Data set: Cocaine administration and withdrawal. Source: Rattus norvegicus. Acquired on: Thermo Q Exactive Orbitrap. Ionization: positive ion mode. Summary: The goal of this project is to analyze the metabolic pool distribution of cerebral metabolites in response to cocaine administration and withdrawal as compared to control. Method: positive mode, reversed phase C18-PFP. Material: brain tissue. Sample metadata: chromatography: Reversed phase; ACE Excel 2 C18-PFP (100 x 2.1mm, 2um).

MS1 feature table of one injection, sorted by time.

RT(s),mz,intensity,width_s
364,411.9,7.6e4,3
364,768.3,4.2e4,13
364,414.3,4.1e4,5
364,566.6,3.8e4,6
364,595.4,3.8e4,4
364,730.1,3.7e4,5
364,881.4,3.7e4,2
364,869.8,3.5e4,3
364,898.5,3.4e4,16
364,888.4,3.2e4,5
364,795.4,3.2e4,6
364,403.8,2.9e4,4
364,376.1,2.9e4,13
364,416.0,2.8e4,5
364,698.2,2.8e4,13
364,806.8,2.7e4,2
365,665.1,1.2e5,12
365,610.3,7.8e4,17
365,691.1,6.3e4,16
365,920.6,5.6e4,7
365,254.3,5.5e4,3
365,415.0,5.4e4,4
365,414.0,4.9e4,4
365,612.4,4.3e4,4
365,641.0,3.8e4,2
365,405.0,3.7e4,5
365,844.5,3.4e4,12
365,637.4,3.4e4,2
365,662.2,3.4e4,3
365,716.4,3.2e4,4
365,683.2,2.8e4,9
365,564.6,2.8e4,6
365,402.9,2.8e4,7
365,489.3,2.7e4,5
365,412.8,8.9e4,4
365,642.2,8.1e4,4
365,659.3,4.7e4,5
365,880.6,3.4e4,5
365,894.4,3.0e4,14
365,404.2,2.8e4,5
